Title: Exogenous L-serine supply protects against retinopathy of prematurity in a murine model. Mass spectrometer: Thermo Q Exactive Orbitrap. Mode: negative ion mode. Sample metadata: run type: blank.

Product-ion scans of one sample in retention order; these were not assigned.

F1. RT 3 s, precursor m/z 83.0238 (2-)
strong (>30%): 83.024
medium (5-30%): 62.727
weak (<5%): 58.490 60.729 60.990 61.517 61.581 61.914 62.521 63.001 63.416 64.826 77.835 78.362 78.367 88.465 90.525

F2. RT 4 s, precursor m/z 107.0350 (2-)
strong (>30%): 65.013 107.035
medium (5-30%): 78.366
weak (<5%): 57.753 58.140 60.470 62.049 62.052 66.008 84.457 84.882 88.466 88.473 92.691 103.130

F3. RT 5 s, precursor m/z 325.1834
strong (>30%): 325.184
medium (5-30%): 62.050 213.072
weak (<5%): 69.898 133.999 303.077

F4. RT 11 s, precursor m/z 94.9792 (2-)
strong (>30%): 76.969 94.979

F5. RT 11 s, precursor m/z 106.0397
strong (>30%): 106.040
medium (5-30%): 64.018 65.013 78.363 78.395 81.546 84.455 88.465
weak (<5%): 56.608 57.752 62.586 63.833 64.541 68.551 69.325 83.820 100.655

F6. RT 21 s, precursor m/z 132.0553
strong (>30%): 67.029 91.029 105.045 132.056
medium (5-30%): 60.081 61.916 65.013 81.044 93.929 103.906 111.941

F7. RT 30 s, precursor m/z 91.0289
strong (>30%): 50.002 91.029
medium (5-30%): 60.989 62.050 62.054 64.018 68.894 69.899 74.989 87.975

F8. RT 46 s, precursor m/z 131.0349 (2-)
strong (>30%): 65.013 89.013 131.035
medium (5-30%): 59.073 60.099 61.916 62.050 62.734 66.062 68.254 69.898 78.363 82.451 84.458 87.075 87.779 88.466 90.008 100.655 134.009

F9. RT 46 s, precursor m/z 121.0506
strong (>30%): 121.051
medium (5-30%): 61.926 68.025 69.899

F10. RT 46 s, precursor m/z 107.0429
strong (>30%): 65.013
medium (5-30%): 66.008

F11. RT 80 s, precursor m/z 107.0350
strong (>30%): 65.013 107.035
medium (5-30%): 66.009

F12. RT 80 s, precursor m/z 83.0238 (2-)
strong (>30%): 83.024
medium (5-30%): 64.827
weak (<5%): 60.469 60.857 61.179 61.252 62.051 63.001 69.898 72.800 78.365 79.872 84.884 88.432 88.465

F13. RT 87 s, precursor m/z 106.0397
strong (>30%): 106.040
medium (5-30%): 64.018 65.013
weak (<5%): 52.978 60.001 62.052 84.884 86.865

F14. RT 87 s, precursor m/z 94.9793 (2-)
strong (>30%): 76.969 94.979

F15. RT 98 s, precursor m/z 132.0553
strong (>30%): 67.029 81.044 91.029 105.044 132.055
medium (5-30%): 62.048 62.051 65.013 69.037

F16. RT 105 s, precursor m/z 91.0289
strong (>30%): 50.002 91.029
medium (5-30%): 50.005 60.990 62.050 64.018 69.900

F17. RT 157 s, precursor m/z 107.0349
strong (>30%): 65.013 107.035
medium (5-30%): 66.008

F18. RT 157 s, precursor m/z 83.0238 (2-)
strong (>30%): 83.024
medium (5-30%): 61.253 63.833 64.114
weak (<5%): 51.421 51.932 52.626 54.216 59.639 60.598 61.068 61.249 61.716 61.848 71.659 78.366 89.816

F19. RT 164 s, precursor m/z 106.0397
strong (>30%): 106.040
medium (5-30%): 64.018 65.013
weak (<5%): 60.989 61.915 61.983 62.049 62.052

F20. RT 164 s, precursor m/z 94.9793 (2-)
strong (>30%): 76.969 94.979

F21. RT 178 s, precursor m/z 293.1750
strong (>30%): 220.146 221.154 236.105 293.175
medium (5-30%): 71.013 148.052 177.092 193.158 205.122
weak (<5%): 62.051 64.970 67.032 69.900 91.120 103.917 192.113

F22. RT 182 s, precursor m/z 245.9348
strong (>30%): 165.978
medium (5-30%): 57.974 134.005

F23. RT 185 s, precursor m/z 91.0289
strong (>30%): 50.002 91.029
medium (5-30%): 54.053 61.925 62.049 64.018 66.881 69.898

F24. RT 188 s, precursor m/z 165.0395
strong (>30%): 149.008
medium (5-30%): 74.990 93.000 165.040
weak (<5%): 60.989 61.914 69.898 82.040 91.021

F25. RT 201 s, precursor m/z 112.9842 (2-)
strong (>30%): 68.994
weak (<5%): 58.331 60.598 60.728 61.251 61.647 62.050 64.540 68.959 69.900 78.367 82.165 84.454 88.467 112.985

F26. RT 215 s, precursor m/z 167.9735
strong (>30%): 167.974
medium (5-30%): 57.975 59.970 134.005 136.002
weak (<5%): 62.051 102.034

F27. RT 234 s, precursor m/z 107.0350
strong (>30%): 65.013 107.035
medium (5-30%): 66.008

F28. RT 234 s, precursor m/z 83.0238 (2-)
strong (>30%): 83.024
medium (5-30%): 51.166 59.955 62.052 62.712 62.735 69.899 78.365
weak (<5%): 51.322 51.626 59.701 62.049 63.554 86.345 87.297 88.431 88.466

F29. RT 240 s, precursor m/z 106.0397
strong (>30%): 106.040
medium (5-30%): 64.018 65.013
weak (<5%): 60.988 61.927 62.050 64.969 69.898 77.087

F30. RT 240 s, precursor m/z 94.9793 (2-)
strong (>30%): 76.969 94.979

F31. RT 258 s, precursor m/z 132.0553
strong (>30%): 65.013 67.029 91.029 132.056
medium (5-30%): 60.986 60.990 62.049 81.045 105.044

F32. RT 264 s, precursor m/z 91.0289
strong (>30%): 50.002 91.029
medium (5-30%): 61.916 62.050 64.018 74.990

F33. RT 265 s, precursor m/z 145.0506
strong (>30%): 118.040 145.050
medium (5-30%): 58.007 60.083 64.015 67.946 82.983 91.982 97.006 131.007

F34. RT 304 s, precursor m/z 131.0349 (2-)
strong (>30%): 89.013 131.035
medium (5-30%): 59.448 60.338 60.470 60.857 61.648 62.050 62.713 64.824 64.827 65.013 69.872 69.899 78.364 82.160 84.458 88.455 88.465 90.009 97.798 100.653

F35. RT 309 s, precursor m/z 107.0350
strong (>30%): 65.013 107.035
medium (5-30%): 66.008

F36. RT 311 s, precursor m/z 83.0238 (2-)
strong (>30%): 83.024
medium (5-30%): 62.591 78.363
weak (<5%): 54.096 59.955 60.727 61.385 61.783 61.928 62.051 73.495 78.251 78.368 81.445 88.801 96.308

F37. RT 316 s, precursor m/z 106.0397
strong (>30%): 106.040
medium (5-30%): 64.018 65.013
weak (<5%): 61.915 69.898

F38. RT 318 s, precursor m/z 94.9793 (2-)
strong (>30%): 76.969 94.979
weak (<5%): 84.457

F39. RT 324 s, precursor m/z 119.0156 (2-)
strong (>30%): 76.969 94.979 119.016
medium (5-30%): 60.144 60.339 60.974 61.515 62.049 62.052 62.862 62.932 64.115 64.538 65.842 77.834 78.362 84.455 84.460 87.975 115.602 134.008 137.026

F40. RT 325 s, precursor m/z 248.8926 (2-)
strong (>30%): 61.987
medium (5-30%): 54.824 61.120 62.051 62.319 62.734 62.862 63.834 69.035 69.896 78.363 81.144 84.458 88.462 90.643 91.963 125.779 127.289 186.905 213.229 213.253 248.892

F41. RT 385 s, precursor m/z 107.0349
strong (>30%): 65.013 107.035
medium (5-30%): 66.008
weak (<5%): 62.048

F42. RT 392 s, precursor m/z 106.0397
strong (>30%): 106.040
medium (5-30%): 64.018 65.013
weak (<5%): 60.989 62.050 69.898 80.951 91.971 94.126

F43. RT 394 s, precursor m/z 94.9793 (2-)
strong (>30%): 76.969 94.979
weak (<5%): 79.956

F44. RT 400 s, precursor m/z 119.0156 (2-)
strong (>30%): 76.969 94.979 119.016
medium (5-30%): 54.271 58.577 59.701 60.974 61.251 62.047 62.186 62.318 68.098 78.363 84.456 88.466 101.005 115.542 117.000 121.621
weak (<5%): 54.071 87.812 126.424

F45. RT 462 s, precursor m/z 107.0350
strong (>30%): 65.013 107.035
medium (5-30%): 62.050 66.009
weak (<5%): 54.051 64.968

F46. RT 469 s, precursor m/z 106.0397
strong (>30%): 106.040
medium (5-30%): 64.018 65.013
weak (<5%): 59.955 60.082 61.909 62.050 67.944 69.897 88.891

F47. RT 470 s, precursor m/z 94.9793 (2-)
strong (>30%): 76.969 94.979

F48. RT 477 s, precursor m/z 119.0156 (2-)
strong (>30%): 76.969 94.979 119.016
medium (5-30%): 58.453 59.954 60.727 60.730 60.974 61.515 61.915 62.048 62.591 66.582 69.899 78.363 79.585 84.456 88.468 100.655 101.005 117.063 137.027

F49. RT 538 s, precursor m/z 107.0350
strong (>30%): 65.013 107.035
medium (5-30%): 62.048 66.008
weak (<5%): 61.916 69.899 91.987

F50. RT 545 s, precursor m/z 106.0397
strong (>30%): 106.040
medium (5-30%): 62.049 64.018 64.969 65.013 69.899
weak (<5%): 63.903 85.099

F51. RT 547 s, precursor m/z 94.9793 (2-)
strong (>30%): 76.969 94.979

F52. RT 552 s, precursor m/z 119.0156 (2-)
strong (>30%): 76.969 94.979 119.016
medium (5-30%): 58.096 58.946 60.468 60.974 61.251 61.383 62.050 62.727 63.831 69.896 75.961 77.273 78.364 84.456 88.463 88.887 95.962 100.655 101.005

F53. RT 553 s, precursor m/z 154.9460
strong (>30%): 154.946
weak (<5%): 51.051 51.680 60.727 62.734 63.275 63.278 63.833 76.969 78.364 78.394 115.546 117.619 152.375

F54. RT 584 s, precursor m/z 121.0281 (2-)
strong (>30%): 53.279 55.345 61.648 61.782 62.047 65.988 69.873 84.454 88.461 88.467 100.654 121.028

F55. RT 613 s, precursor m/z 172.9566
strong (>30%): 154.946
medium (5-30%): 76.969 172.957
weak (<5%): 94.979

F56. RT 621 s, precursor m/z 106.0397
strong (>30%): 106.040
medium (5-30%): 60.990 62.047 64.018 65.013 68.879 69.900 69.926

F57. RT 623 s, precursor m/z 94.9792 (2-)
strong (>30%): 76.969 94.979
weak (<5%): 78.362

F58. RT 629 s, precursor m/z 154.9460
strong (>30%): 154.946
weak (<5%): 60.989 61.924 69.900 76.969 84.032 134.012

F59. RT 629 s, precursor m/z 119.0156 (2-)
strong (>30%): 76.969 94.979 119.016
medium (5-30%): 60.729 60.974 61.119 61.383 62.047 63.136 63.693 64.114 64.540 69.873 69.899 75.961 78.364 84.453 88.465 91.236 96.481 101.005
weak (<5%): 62.726

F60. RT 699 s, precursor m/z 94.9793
strong (>30%): 76.969 94.979

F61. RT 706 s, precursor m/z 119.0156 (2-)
strong (>30%): 76.969 94.979 119.016
medium (5-30%): 60.275 60.974 62.047 62.319 63.278 65.620 78.362 84.452 88.466 106.487 115.542 117.000 134.005
weak (<5%): 60.535 76.164 78.333 78.728 115.491 122.209

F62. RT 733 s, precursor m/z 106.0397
strong (>30%): 106.040
medium (5-30%): 61.916 64.018 65.013

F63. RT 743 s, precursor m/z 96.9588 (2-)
strong (>30%): 78.958 96.959
medium (5-30%): 79.956
weak (<5%): 84.453
